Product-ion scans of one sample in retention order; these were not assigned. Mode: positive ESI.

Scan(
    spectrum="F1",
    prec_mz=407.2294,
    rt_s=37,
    moz=np.array([97.9901, 126.0536, 165.0922, 195.1107, 213.1189, 213.1451, 214.1313, 228.0899, 232.9388, 234.1347, 243.1331, 310.1789, 311.1736, 328.0845, 339.2212, 355.1541, 390.0594, 407.2255]),
    ab=np.array([9.8, 28.4, 9.1, 14.5, 20.5, 10.7, 21.8, 9.8, 10.1, 10.7, 8.8, 22.1, 14.2, 8.8, 10.4, 8.8, 10.4, 100.0])
)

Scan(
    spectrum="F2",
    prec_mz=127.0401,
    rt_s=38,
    moz=np.array([84.0444, 84.9596, 85.0404, 100.0771, 102.9703, 109.0701, 111.9939, 115.0264, 118.0124, 127.0376]),
    ab=np.array([3.8, 17.4, 3.5, 4.5, 7.0, 5.3, 4.8, 5.3, 2.7, 100.0])
)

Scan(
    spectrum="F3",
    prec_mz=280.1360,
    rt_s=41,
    moz=np.array([91.0504, 111.1184, 114.0536, 116.0690, 119.0499, 121.0598, 124.0875, 127.0740, 136.0757, 137.0787, 150.0582, 182.0813, 185.1325, 231.0976, 235.1500, 262.1080, 264.1149, 280.1395]),
    ab=np.array([3.3, 7.3, 6.3, 68.0, 7.8, 3.3, 3.3, 3.3, 100.0, 18.0, 25.2, 4.6, 3.2, 3.7, 3.5, 5.9, 3.5, 7.1])
)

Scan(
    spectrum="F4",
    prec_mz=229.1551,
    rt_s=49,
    moz=np.array([86.0953, 87.0995, 93.0689, 116.0696, 117.0720, 117.9342, 118.0889, 121.0656, 134.9219, 149.0612, 183.1044, 193.9760, 203.0201, 204.9656, 206.9731, 210.0720, 218.0247, 229.1571]),
    ab=np.array([81.8, 7.6, 11.3, 73.9, 13.1, 8.6, 10.0, 11.0, 12.0, 7.9, 10.0, 7.9, 8.2, 15.1, 8.2, 9.6, 8.6, 100.0])
)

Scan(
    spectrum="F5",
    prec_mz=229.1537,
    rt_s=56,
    moz=np.array([86.0953, 116.0502, 116.0712, 117.0706, 121.0615, 122.0702, 139.1525, 157.1018, 163.9361, 166.0540, 168.0173, 170.0754, 181.9501, 184.0278, 197.2362, 219.0059, 222.9904, 229.1568]),
    ab=np.array([84.8, 6.6, 100.0, 12.7, 15.5, 5.8, 10.5, 7.5, 6.1, 8.6, 12.2, 5.2, 11.0, 5.0, 10.2, 5.5, 7.5, 79.0])
)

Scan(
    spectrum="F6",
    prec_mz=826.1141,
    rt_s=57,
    moz=np.array([170.0566, 188.0707, 205.0965, 206.0983, 224.0314, 247.9303, 290.9912, 415.9735, 456.0074, 477.9903, 503.6632, 515.0868, 540.0068, 553.6243, 615.5924, 622.0303, 623.0270, 644.0117]),
    ab=np.array([3.5, 37.1, 43.2, 3.6, 5.0, 3.6, 3.9, 3.7, 4.4, 5.2, 3.6, 4.2, 6.8, 3.6, 3.6, 100.0, 28.7, 16.8])
)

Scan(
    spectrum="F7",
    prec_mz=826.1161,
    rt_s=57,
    moz=np.array([144.0818, 188.0708, 205.0959, 415.9755, 477.9886, 540.0050, 622.0269, 623.0353, 644.0131]),
    ab=np.array([3.8, 20.0, 21.2, 3.8, 3.7, 4.2, 100.0, 8.6, 5.6])
)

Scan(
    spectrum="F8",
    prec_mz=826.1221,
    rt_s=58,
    moz=np.array([188.0689, 189.0680, 203.0501, 205.0695, 205.0987, 212.9170, 287.9485, 415.9691, 540.0071, 558.0146, 622.0275, 622.9804, 623.0381, 624.0362, 644.0304]),
    ab=np.array([28.6, 5.2, 7.1, 3.4, 37.5, 3.5, 3.4, 3.9, 10.5, 4.8, 100.0, 3.5, 14.0, 3.4, 6.3])
)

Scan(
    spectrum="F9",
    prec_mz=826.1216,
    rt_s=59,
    moz=np.array([188.0711, 189.0759, 203.0560, 205.0952, 289.9350, 415.9721, 477.9820, 486.3602, 540.0112, 622.0294, 623.0298, 624.0339, 644.0103]),
    ab=np.array([21.9, 3.3, 4.8, 23.2, 3.7, 3.0, 3.3, 3.0, 11.1, 100.0, 12.0, 4.2, 6.5])
)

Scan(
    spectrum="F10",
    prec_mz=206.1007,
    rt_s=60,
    moz=np.array([118.0641, 132.0803, 144.0808, 146.0598, 159.0922, 170.0609, 188.0705, 189.0737]),
    ab=np.array([11.4, 3.9, 9.4, 27.1, 5.1, 3.5, 100.0, 13.6])
)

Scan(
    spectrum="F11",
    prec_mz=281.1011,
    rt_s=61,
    moz=np.array([79.0527, 119.0279, 120.0668, 127.0527, 133.0326, 135.1002, 136.0610, 137.0566, 150.0588, 152.0237, 152.0538, 162.0170, 162.0419, 244.1120, 251.0821, 272.1096, 276.1673, 279.1053]),
    ab=np.array([8.3, 8.0, 17.2, 15.6, 15.6, 9.2, 100.0, 11.4, 28.8, 9.5, 7.7, 8.3, 21.2, 10.4, 8.3, 8.0, 8.0, 10.7])
)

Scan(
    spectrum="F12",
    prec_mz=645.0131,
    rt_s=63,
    moz=np.array([146.0594, 185.0481, 301.1082, 314.0833, 338.8480, 361.8698, 370.8417, 439.9122, 502.1846, 523.0396, 528.1204, 540.5525, 545.2998, 568.6395, 622.0401, 641.5065, 642.5388, 645.0074]),
    ab=np.array([13.0, 11.7, 13.0, 15.6, 16.2, 13.0, 16.2, 18.8, 16.2, 12.3, 16.9, 12.3, 15.6, 21.4, 21.4, 17.5, 13.6, 100.0])
)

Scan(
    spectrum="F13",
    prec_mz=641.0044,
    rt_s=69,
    moz=np.array([185.0090, 204.0220, 248.0434, 261.0461, 305.9058, 362.9010, 376.9026, 388.8234, 388.8918, 438.2445, 449.0612, 455.9280, 489.9589, 522.0000, 602.0225, 603.0285, 622.0226, 641.0104]),
    ab=np.array([23.7, 27.2, 25.4, 21.1, 21.9, 21.1, 28.1, 23.7, 21.1, 24.6, 22.8, 25.4, 22.8, 24.6, 35.1, 27.2, 25.4, 100.0])
)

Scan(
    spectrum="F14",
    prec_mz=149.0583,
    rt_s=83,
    moz=np.array([84.0450, 84.9587, 88.0144, 102.0528, 107.9497, 122.0160, 132.0028, 147.0390, 149.0595]),
    ab=np.array([8.3, 4.8, 9.7, 4.6, 7.5, 4.8, 11.3, 5.9, 100.0])
)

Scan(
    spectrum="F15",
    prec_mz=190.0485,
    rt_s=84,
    moz=np.array([83.0842, 84.9575, 116.0012, 122.0580, 130.0424, 137.0969, 144.0010, 158.9732, 162.0552, 162.9965, 163.0627, 168.0332, 171.9642, 172.1422, 173.0528, 180.9286, 187.1175, 190.0506]),
    ab=np.array([7.3, 11.5, 9.0, 8.7, 10.4, 9.4, 7.3, 8.3, 61.8, 7.3, 11.8, 10.8, 8.0, 10.1, 7.6, 9.0, 8.0, 100.0])
)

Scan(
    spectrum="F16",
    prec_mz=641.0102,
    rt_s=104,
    moz=np.array([157.0928, 228.8956, 241.0521, 270.9996, 282.0287, 324.7943, 348.9704, 372.9965, 467.0500, 468.8700, 482.0074, 508.8885, 590.5354, 602.0134, 602.0692, 635.3305, 639.3401, 641.0045]),
    ab=np.array([31.4, 50.0, 41.4, 47.1, 34.3, 41.4, 44.3, 44.3, 32.9, 32.9, 41.4, 38.6, 32.9, 91.4, 35.7, 32.9, 34.3, 100.0])
)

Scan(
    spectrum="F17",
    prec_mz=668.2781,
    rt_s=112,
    moz=np.array([88.0405, 168.0642, 187.0746, 188.0745, 260.1068, 302.1218, 319.1187, 354.9028, 365.1129, 475.9926, 504.1590, 522.2089, 523.2228, 538.9055, 545.8461, 562.8198, 622.0283, 623.0372]),
    ab=np.array([7.5, 9.4, 7.5, 20.3, 8.3, 20.3, 10.2, 7.2, 8.0, 9.1, 9.1, 23.5, 9.9, 7.8, 8.6, 8.3, 100.0, 21.9])
)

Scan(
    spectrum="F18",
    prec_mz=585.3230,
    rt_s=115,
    moz=np.array([143.1171, 171.1151, 199.1161, 217.1167, 218.1311, 267.0925, 267.9428, 313.3330, 314.1354, 314.1705, 315.1750, 405.7041, 415.2205, 475.9912, 533.7475, 535.2301, 535.7364, 585.3296]),
    ab=np.array([12.4, 18.4, 11.9, 53.9, 12.2, 9.6, 9.3, 9.3, 10.1, 100.0, 29.3, 13.2, 9.8, 10.6, 9.3, 10.1, 10.1, 78.5])
)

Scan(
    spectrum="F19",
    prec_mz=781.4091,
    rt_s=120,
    moz=np.array([126.0549, 170.1023, 187.1097, 213.1254, 225.1228, 255.0150, 355.1942, 367.1927, 375.2313, 377.9438, 416.2251, 438.1609, 528.1926, 584.4985, 595.3073, 622.0388, 749.2656, 781.4114]),
    ab=np.array([13.9, 9.6, 15.4, 10.4, 9.0, 9.0, 10.4, 18.8, 10.1, 11.0, 17.1, 11.6, 9.0, 10.4, 10.4, 22.0, 11.3, 100.0])
)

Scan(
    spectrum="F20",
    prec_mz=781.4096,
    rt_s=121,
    moz=np.array([181.0949, 187.1075, 188.1177, 204.0822, 326.1643, 355.2000, 356.2031, 366.1394, 367.1904, 380.1384, 438.0517, 438.2808, 488.2927, 553.2914, 644.0089, 664.3431, 779.3691, 781.4135]),
    ab=np.array([9.0, 46.1, 11.7, 15.1, 7.3, 17.6, 10.0, 7.1, 13.4, 12.2, 7.3, 7.3, 6.8, 22.7, 8.1, 8.5, 8.8, 100.0])
)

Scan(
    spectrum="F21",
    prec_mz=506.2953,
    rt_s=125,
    moz=np.array([167.1167, 186.0693, 215.1430, 217.1424, 286.1820, 300.0881, 312.1847, 343.2115, 345.1325, 351.3305, 358.1163, 374.1415, 409.2542, 410.2418, 427.7661, 439.1817, 498.9368, 506.2975]),
    ab=np.array([10.3, 8.7, 27.4, 7.6, 13.3, 6.8, 14.7, 9.8, 9.0, 6.8, 7.1, 7.6, 15.8, 9.5, 8.4, 7.6, 7.1, 100.0])
)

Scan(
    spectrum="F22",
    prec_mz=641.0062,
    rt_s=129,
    moz=np.array([138.0545, 178.1309, 183.0755, 229.1154, 283.9646, 356.7097, 358.9626, 366.9767, 367.2223, 391.0369, 443.8211, 452.1044, 460.0818, 480.8773, 494.0035, 502.6014, 583.2000, 641.0065]),
    ab=np.array([26.7, 21.6, 24.1, 23.3, 27.6, 26.7, 21.6, 23.3, 24.1, 25.0, 23.3, 28.4, 26.7, 27.6, 24.1, 27.6, 24.1, 100.0])
)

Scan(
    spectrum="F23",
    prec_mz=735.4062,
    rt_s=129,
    moz=np.array([141.1056, 169.0957, 187.0815, 195.1129, 274.0948, 274.1441, 281.0249, 294.1785, 337.2191, 346.2161, 371.1895, 372.1919, 488.1419, 636.2026, 652.4135, 691.6720, 733.3040, 735.4030]),
    ab=np.array([7.7, 12.2, 5.2, 10.4, 5.2, 11.9, 5.5, 10.2, 10.2, 5.2, 50.1, 10.7, 5.2, 5.7, 5.5, 5.3, 7.5, 100.0])
)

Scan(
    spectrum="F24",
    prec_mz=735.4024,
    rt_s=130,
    moz=np.array([141.1030, 169.0981, 171.1124, 199.1082, 215.0238, 266.1446, 274.1380, 311.2266, 337.2288, 365.2202, 371.1919, 372.1945, 462.1698, 554.1188, 603.5319, 664.3758, 668.5469, 735.4041]),
    ab=np.array([19.3, 27.1, 7.1, 8.0, 9.6, 13.3, 20.0, 8.0, 10.9, 10.9, 100.0, 39.1, 7.8, 7.3, 16.9, 13.5, 8.0, 60.4])
)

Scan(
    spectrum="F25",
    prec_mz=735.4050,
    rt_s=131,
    moz=np.array([126.0588, 169.0968, 169.1402, 266.1524, 274.1403, 275.0177, 294.1841, 313.2082, 314.8087, 337.2220, 363.2149, 371.1902, 372.1963, 444.0992, 585.6862, 622.0305, 664.3701, 735.4060]),
    ab=np.array([9.5, 23.1, 10.8, 44.2, 21.1, 8.5, 10.5, 10.8, 10.5, 19.3, 10.0, 100.0, 18.5, 8.2, 9.8, 12.1, 11.3, 97.2])
)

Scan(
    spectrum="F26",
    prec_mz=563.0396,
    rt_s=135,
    moz=np.array([209.1512, 227.1690, 256.0377, 276.2757, 292.1540, 293.0129, 294.0177, 295.0133, 311.0222, 329.0569, 333.1466, 345.0005, 354.1082, 415.9656, 418.2077, 464.2147, 472.4475, 546.1064]),
    ab=np.array([12.4, 3.4, 5.9, 3.6, 3.4, 100.0, 16.4, 4.9, 8.7, 4.0, 3.6, 6.6, 3.5, 3.6, 3.9, 4.0, 4.9, 3.5])
)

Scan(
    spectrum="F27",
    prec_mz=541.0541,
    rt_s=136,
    moz=np.array([108.0457, 116.0691, 126.0863, 156.0117, 161.0272, 230.1196, 245.1537, 250.0051, 270.1280, 270.9966, 271.0313, 272.0331, 273.0277, 293.0127, 310.1901, 455.0688, 463.2448, 539.2925]),
    ab=np.array([8.4, 6.9, 7.5, 40.0, 5.9, 5.4, 7.3, 5.4, 6.1, 5.9, 100.0, 13.6, 19.7, 7.5, 7.5, 5.9, 6.7, 7.1])
)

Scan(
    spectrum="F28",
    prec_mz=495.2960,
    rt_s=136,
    moz=np.array([129.1366, 147.0418, 159.9031, 169.1294, 186.0729, 189.9946, 204.1002, 275.1727, 289.9904, 317.0919, 322.9378, 375.2415, 377.2557, 383.0550, 386.0237, 425.3904, 441.8316, 495.2926]),
    ab=np.array([19.1, 48.8, 8.6, 13.7, 13.2, 8.4, 8.6, 28.8, 7.8, 8.4, 9.4, 16.4, 10.8, 9.2, 8.6, 8.4, 8.1, 100.0])
)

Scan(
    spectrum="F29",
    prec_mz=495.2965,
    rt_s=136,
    moz=np.array([119.0481, 127.1259, 147.0443, 155.1134, 203.1222, 204.0999, 241.0515, 275.1739, 308.1856, 311.2151, 311.9973, 337.0963, 358.2105, 361.2339, 375.2418, 376.2376, 457.6689, 495.2996]),
    ab=np.array([10.5, 6.2, 26.2, 5.5, 5.8, 19.9, 7.9, 18.0, 6.2, 5.2, 5.7, 6.3, 5.7, 7.8, 6.8, 7.3, 5.5, 100.0])
)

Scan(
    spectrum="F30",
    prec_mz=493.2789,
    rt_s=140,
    moz=np.array([84.0802, 98.0971, 119.0490, 129.1377, 147.0430, 155.1214, 169.1364, 204.1027, 229.2029, 251.0706, 265.0876, 275.1755, 322.1458, 348.1164, 375.2399, 376.2541, 491.2711, 493.2814]),
    ab=np.array([6.6, 5.3, 5.2, 10.7, 15.8, 6.8, 8.6, 17.9, 4.9, 8.5, 6.5, 14.1, 5.7, 5.0, 10.3, 4.9, 4.4, 100.0])
)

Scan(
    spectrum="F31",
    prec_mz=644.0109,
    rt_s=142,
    moz=np.array([130.0927, 183.0074, 185.0896, 245.9339, 268.9301, 271.0923, 280.1044, 382.0480, 399.4626, 468.7950, 497.3360, 514.9207, 562.0042, 602.0284, 625.0572, 641.0067, 642.4252, 644.0140]),
    ab=np.array([5.6, 6.9, 5.6, 11.7, 5.6, 6.3, 6.0, 5.8, 6.3, 5.6, 5.6, 6.2, 9.4, 8.7, 6.0, 23.3, 5.8, 100.0])
)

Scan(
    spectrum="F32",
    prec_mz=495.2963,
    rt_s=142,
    moz=np.array([98.0975, 129.1390, 147.0439, 153.0224, 155.1192, 156.1172, 204.0991, 214.1917, 251.0726, 265.0847, 266.0862, 275.1750, 291.0669, 349.1254, 375.2389, 493.2118, 493.2831, 495.2994]),
    ab=np.array([6.3, 4.6, 16.7, 3.5, 5.1, 4.2, 7.2, 9.9, 7.0, 7.8, 4.6, 4.6, 3.9, 6.6, 12.0, 5.1, 100.0, 65.6])
)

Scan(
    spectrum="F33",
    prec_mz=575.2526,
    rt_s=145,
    moz=np.array([75.0432, 84.0460, 86.0285, 126.0541, 127.0898, 144.0668, 204.0858, 213.1192, 245.1183, 256.1072, 256.1273, 380.1697, 428.6966, 476.0278, 502.2220, 502.7244, 503.2459, 572.3349]),
    ab=np.array([100.0, 13.3, 11.4, 49.0, 9.7, 11.9, 18.3, 9.7, 31.9, 11.6, 11.6, 9.4, 19.1, 10.2, 30.7, 34.9, 10.2, 11.4])
)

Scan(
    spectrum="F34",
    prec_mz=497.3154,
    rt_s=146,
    moz=np.array([147.0423, 176.0944, 183.1497, 205.0993, 211.1408, 218.1226, 266.0906, 277.1910, 316.1747, 333.0234, 352.2754, 360.2296, 372.9963, 494.1714, 494.2925, 495.2458, 495.2901, 497.3087]),
    ab=np.array([37.4, 11.8, 9.8, 9.4, 11.5, 9.4, 11.5, 17.5, 11.5, 10.1, 11.5, 12.1, 11.5, 12.5, 46.1, 12.8, 35.0, 100.0])
)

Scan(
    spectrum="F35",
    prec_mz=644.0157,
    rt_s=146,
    moz=np.array([149.0689, 204.1270, 223.0875, 233.0873, 237.1197, 249.0624, 259.9260, 276.0641, 305.0722, 330.0448, 422.9189, 470.4409, 477.6836, 484.1055, 596.2410, 602.0276, 625.2837, 642.3726]),
    ab=np.array([45.1, 29.0, 32.2, 31.2, 31.2, 34.4, 26.9, 34.4, 27.9, 34.4, 29.0, 30.1, 30.1, 34.4, 32.2, 100.0, 29.0, 35.5])
)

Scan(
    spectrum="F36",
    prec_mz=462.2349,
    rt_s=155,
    moz=np.array([85.0273, 134.1029, 181.0951, 253.0381, 261.0268, 278.0736, 282.0503, 313.1685, 334.0604, 361.2267, 365.1926, 384.1153, 392.0226, 419.0336, 425.5159, 454.8654, 460.2418, 462.2310]),
    ab=np.array([9.2, 12.0, 11.6, 9.6, 11.6, 14.0, 10.6, 9.2, 12.3, 10.3, 10.3, 10.3, 10.3, 9.2, 9.9, 12.0, 12.7, 100.0])
)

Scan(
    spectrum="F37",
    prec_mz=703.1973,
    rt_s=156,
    moz=np.array([162.0559, 163.0652, 174.0623, 190.0499, 191.0497, 208.0616, 297.0685, 316.0843, 334.0908, 335.0899, 352.1059, 379.7192, 436.1890, 622.0427, 644.0201, 668.1666, 700.8021, 703.1996]),
    ab=np.array([100.0, 18.4, 9.7, 60.4, 9.3, 21.5, 7.6, 12.0, 13.7, 7.6, 15.4, 12.4, 7.6, 8.6, 7.8, 7.4, 8.6, 34.4])
)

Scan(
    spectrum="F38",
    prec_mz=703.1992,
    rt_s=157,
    moz=np.array([109.0257, 140.0604, 162.0557, 190.0498, 208.0595, 242.0820, 248.9301, 249.1003, 316.0779, 317.0874, 334.0916, 352.1046, 375.6614, 379.0480, 406.0399, 644.0089, 667.1758, 703.2009]),
    ab=np.array([12.0, 8.9, 100.0, 53.5, 24.4, 8.0, 7.4, 7.4, 7.2, 8.9, 10.7, 14.8, 8.3, 9.6, 9.8, 12.2, 9.4, 43.3])
)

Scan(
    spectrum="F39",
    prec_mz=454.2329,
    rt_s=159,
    moz=np.array([83.0483, 119.0481, 136.0747, 147.0484, 163.0377, 204.1070, 205.1077, 220.0978, 226.2375, 280.1401, 292.2022, 293.1985, 308.1985, 309.1924, 350.0703, 373.6673, 452.2557, 454.2367]),
    ab=np.array([10.6, 11.5, 5.6, 16.2, 29.4, 9.7, 10.1, 25.3, 6.6, 5.6, 26.2, 8.1, 9.2, 9.2, 7.9, 5.9, 5.7, 100.0])
)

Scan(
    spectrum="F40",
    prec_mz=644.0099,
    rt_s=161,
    moz=np.array([147.0429, 155.0730, 173.1325, 213.1206, 284.1630, 309.0594, 336.0527, 379.1404, 399.1415, 565.1053, 576.8495, 581.7296, 587.1835, 602.0151, 641.0117, 641.2078, 641.6837, 644.0089]),
    ab=np.array([6.1, 6.5, 7.2, 8.2, 7.4, 6.1, 7.2, 10.5, 9.7, 6.3, 8.4, 6.5, 6.1, 7.0, 19.8, 13.1, 6.1, 100.0])
)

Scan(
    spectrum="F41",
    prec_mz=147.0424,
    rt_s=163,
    moz=np.array([91.0534, 104.0481, 105.0344, 118.0534, 119.0487, 123.9683, 125.0533, 130.0835, 147.0442]),
    ab=np.array([4.0, 4.9, 4.2, 4.7, 27.2, 2.9, 5.3, 3.6, 100.0])
)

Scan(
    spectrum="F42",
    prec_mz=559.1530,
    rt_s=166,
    moz=np.array([127.0398, 162.0552, 163.0569, 181.1005, 190.0507, 208.0621, 210.9018, 262.0433, 307.1325, 334.0928, 352.1065, 402.2087, 461.2333, 484.1525, 556.3560, 556.7012, 557.2150, 559.1473]),
    ab=np.array([11.1, 100.0, 12.4, 8.4, 42.8, 35.9, 6.4, 6.2, 6.7, 20.2, 17.1, 6.6, 7.3, 9.7, 6.7, 7.5, 9.3, 14.8])
)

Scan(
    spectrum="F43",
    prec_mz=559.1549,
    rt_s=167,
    moz=np.array([162.0549, 163.0603, 190.0518, 198.0787, 208.0607, 249.9563, 275.1804, 292.7244, 303.1244, 334.0845, 352.1004, 408.1482, 412.1110, 532.8467, 557.1188, 557.2366, 557.2990, 559.1569]),
    ab=np.array([100.0, 12.8, 13.1, 9.0, 26.6, 8.3, 9.7, 8.6, 9.0, 36.4, 13.5, 8.3, 13.8, 8.6, 9.7, 8.1, 14.3, 15.4])
)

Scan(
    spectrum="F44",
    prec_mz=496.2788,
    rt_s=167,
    moz=np.array([87.0560, 128.1067, 147.0420, 148.0499, 153.0400, 184.0911, 185.1355, 192.0616, 201.1251, 206.1154, 265.0810, 277.1905, 338.1036, 350.2426, 360.9480, 420.4228, 493.2481, 494.2870]),
    ab=np.array([15.3, 100.0, 42.8, 15.3, 20.2, 20.2, 15.8, 20.2, 18.7, 56.1, 16.2, 82.3, 15.8, 37.4, 16.2, 18.7, 26.6, 56.7])
)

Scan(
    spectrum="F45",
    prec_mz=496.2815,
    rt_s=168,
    moz=np.array([119.0487, 128.1063, 147.0442, 148.0483, 149.0545, 205.0407, 206.1169, 275.1815, 277.1919, 278.1929, 350.2466, 363.6755, 430.1875, 481.0569, 493.2590, 494.2586, 494.2938, 496.2809]),
    ab=np.array([7.3, 23.6, 40.8, 10.5, 7.5, 4.2, 25.4, 4.8, 7.6, 6.5, 26.1, 4.2, 4.9, 4.2, 11.0, 5.9, 6.3, 100.0])
)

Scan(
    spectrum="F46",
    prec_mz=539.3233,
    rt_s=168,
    moz=np.array([115.0484, 128.0445, 147.0415, 151.0999, 171.1467, 197.0722, 206.1176, 223.0503, 260.9781, 277.1921, 293.8846, 375.2735, 393.2840, 400.9843, 423.2356, 448.3454, 537.2343, 539.3212]),
    ab=np.array([7.8, 7.8, 28.4, 8.4, 22.4, 8.4, 27.0, 8.1, 8.6, 12.2, 8.6, 9.5, 24.3, 9.5, 8.9, 8.9, 10.0, 100.0])
)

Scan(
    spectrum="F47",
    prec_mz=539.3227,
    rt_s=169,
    moz=np.array([147.0440, 154.0677, 162.0528, 169.0899, 171.1536, 192.0276, 206.1193, 207.1200, 213.1283, 277.1947, 341.0460, 349.1731, 380.1404, 393.2894, 393.3633, 396.0541, 442.6541, 539.3232]),
    ab=np.array([39.5, 11.2, 13.7, 7.7, 11.0, 8.2, 38.1, 9.3, 8.5, 15.6, 7.9, 8.5, 7.9, 30.7, 9.3, 11.5, 8.2, 100.0])
)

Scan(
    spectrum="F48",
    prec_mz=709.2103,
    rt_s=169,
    moz=np.array([162.0540, 178.0459, 179.0550, 190.0481, 191.0522, 208.0601, 245.1469, 319.7656, 334.0844, 335.1054, 352.1052, 353.1219, 514.1608, 540.7176, 579.1468, 602.1641, 652.6363, 705.9725]),
    ab=np.array([100.0, 23.5, 11.3, 19.3, 16.0, 30.8, 9.2, 10.4, 36.7, 18.8, 74.6, 9.9, 8.0, 8.2, 8.2, 8.0, 9.9, 8.7])
)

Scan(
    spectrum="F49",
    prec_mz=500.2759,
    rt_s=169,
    moz=np.array([145.0294, 146.0323, 177.0549, 178.0527, 179.0691, 236.1263, 306.2057, 307.2022, 308.2105, 314.3169, 322.2117, 324.2277, 325.2363, 399.2028, 430.4867, 483.2593, 498.2694, 500.2783]),
    ab=np.array([34.5, 16.4, 96.1, 14.9, 8.9, 49.3, 10.3, 8.9, 6.0, 5.0, 10.6, 43.8, 12.5, 6.3, 5.2, 10.5, 14.5, 100.0])
)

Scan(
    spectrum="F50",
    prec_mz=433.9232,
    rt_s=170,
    moz=np.array([86.0936, 110.0720, 147.0451, 152.0257, 156.0747, 161.0795, 170.1020, 204.1038, 207.0669, 211.1537, 221.1258, 275.1768, 291.0611, 292.2061, 348.1261, 391.2407, 396.2278, 396.9042]),
    ab=np.array([19.7, 15.2, 100.0, 13.3, 19.4, 11.7, 14.2, 90.0, 15.9, 13.9, 13.9, 22.7, 14.9, 67.3, 28.5, 13.3, 36.3, 22.3])
)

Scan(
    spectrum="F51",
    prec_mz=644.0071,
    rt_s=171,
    moz=np.array([104.0458, 137.0217, 191.0711, 203.0534, 277.1217, 301.1210, 337.0864, 348.0638, 477.9742, 557.9400, 573.4777, 581.9992, 622.0262, 640.9684, 641.5087, 642.3672, 642.4127, 644.0070]),
    ab=np.array([9.1, 11.7, 9.4, 11.4, 9.4, 10.7, 11.7, 12.7, 9.4, 9.4, 12.1, 10.1, 10.4, 9.8, 13.4, 10.7, 10.4, 100.0])
)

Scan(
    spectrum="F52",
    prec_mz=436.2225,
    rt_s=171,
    moz=np.array([86.0978, 110.0719, 147.0452, 148.0488, 156.0786, 204.1037, 221.1290, 274.1902, 275.1766, 291.0660, 292.2044, 293.2047, 321.1871, 348.1258, 396.8891, 419.1964, 433.9163, 436.2257]),
    ab=np.array([19.2, 39.1, 95.2, 21.0, 48.0, 86.7, 23.6, 21.8, 42.8, 27.3, 100.0, 18.4, 22.1, 28.1, 20.3, 20.7, 27.3, 64.2])
)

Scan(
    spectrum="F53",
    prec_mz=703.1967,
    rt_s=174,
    moz=np.array([80.0538, 123.0434, 162.0541, 163.0597, 188.0783, 190.0497, 208.0599, 307.1032, 316.0733, 334.0919, 352.1016, 428.4619, 444.1023, 543.1666, 545.5565, 644.0005, 685.1840, 703.2034]),
    ab=np.array([6.7, 6.3, 100.0, 10.0, 6.3, 34.2, 14.5, 7.1, 7.6, 13.8, 9.4, 5.8, 6.2, 8.3, 6.7, 24.8, 7.4, 26.3])
)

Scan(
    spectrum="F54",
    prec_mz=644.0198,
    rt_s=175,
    moz=np.array([151.0364, 165.0395, 167.0694, 177.0544, 191.1027, 318.7754, 370.0201, 416.6550, 431.0493, 433.6879, 443.2723, 481.1775, 540.5005, 602.0157, 602.0737, 641.0017, 642.3230, 644.0123]),
    ab=np.array([8.6, 8.3, 8.3, 8.9, 9.1, 8.6, 8.9, 9.1, 14.0, 8.6, 9.1, 8.6, 9.1, 12.3, 10.3, 16.9, 8.9, 100.0])
)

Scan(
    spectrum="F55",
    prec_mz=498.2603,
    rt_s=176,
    moz=np.array([110.0748, 145.0294, 177.0536, 192.0630, 234.1151, 235.1122, 251.1430, 304.2045, 305.1815, 322.2028, 323.2096, 344.7036, 351.0983, 445.7963, 478.2271, 495.7463, 496.3101, 498.2541]),
    ab=np.array([10.1, 34.2, 100.0, 9.4, 43.7, 9.8, 9.8, 17.3, 17.3, 19.5, 15.3, 13.7, 10.4, 9.8, 14.3, 14.0, 9.4, 51.5])
)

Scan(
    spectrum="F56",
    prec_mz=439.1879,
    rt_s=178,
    moz=np.array([117.9982, 119.0468, 137.0591, 147.0527, 166.0429, 184.0969, 229.1552, 230.1549, 246.9977, 263.1129, 296.1060, 323.0949, 325.1000, 399.0851, 422.1552, 436.2139, 437.1108, 439.1891]),
    ab=np.array([12.3, 14.5, 15.4, 10.5, 10.5, 9.8, 11.1, 15.4, 11.1, 10.8, 13.2, 33.8, 11.7, 10.2, 25.2, 10.2, 11.7, 100.0])
)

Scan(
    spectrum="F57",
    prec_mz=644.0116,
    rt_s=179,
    moz=np.array([97.1021, 127.0341, 179.0358, 204.0783, 215.1426, 251.1989, 326.9512, 346.8684, 398.1605, 429.0483, 474.2801, 542.8484, 554.0905, 578.9823, 604.5983, 622.0392, 641.0090, 644.0092]),
    ab=np.array([7.0, 7.2, 9.5, 7.7, 7.7, 9.2, 7.7, 8.5, 8.0, 8.2, 8.7, 7.5, 7.7, 10.2, 7.5, 8.5, 9.5, 100.0])
)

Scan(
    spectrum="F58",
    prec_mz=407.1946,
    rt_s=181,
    moz=np.array([97.0661, 118.0921, 145.1048, 147.0604, 177.1284, 179.0134, 195.0490, 201.1298, 265.1133, 312.0529, 323.0486, 339.2228, 369.9239, 378.1949, 394.4623, 395.8589, 399.1706, 407.1966]),
    ab=np.array([6.6, 6.6, 7.9, 6.9, 6.6, 8.9, 9.9, 6.6, 7.4, 7.9, 8.4, 8.2, 8.7, 8.2, 7.1, 6.9, 8.9, 100.0])
)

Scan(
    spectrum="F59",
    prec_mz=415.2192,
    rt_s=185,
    moz=np.array([107.0476, 137.0605, 151.1454, 220.1304, 221.1366, 237.1577, 249.1636, 250.1436, 267.1696, 273.0954, 299.9859, 349.0083, 359.1390, 370.0430, 370.6739, 397.1949, 405.0426, 415.2227]),
    ab=np.array([7.0, 24.2, 5.6, 29.1, 7.4, 54.7, 6.2, 19.8, 32.9, 5.8, 5.8, 6.2, 7.0, 5.8, 6.2, 6.0, 6.0, 100.0])
)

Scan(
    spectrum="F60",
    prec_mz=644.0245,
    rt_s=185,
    moz=np.array([110.0707, 166.0931, 177.0466, 188.1173, 191.0533, 196.0971, 212.0510, 282.0289, 293.8098, 303.1693, 305.0647, 413.1978, 451.4006, 497.1512, 509.7137, 551.1413, 557.6425, 640.1555]),
    ab=np.array([57.1, 57.1, 51.8, 57.1, 60.7, 60.7, 53.6, 58.9, 71.4, 55.4, 51.8, 66.1, 58.9, 75.0, 100.0, 53.6, 66.1, 80.4])
)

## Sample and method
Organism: Homo sapiens
MS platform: impact
Sample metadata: time: day 0; extract: ethanol-water (9:1); clinical group: healthy; method: C18 reverse phase, ESI positive, Maxis Impact HD; material: feces
Project: Malawi Legume Study
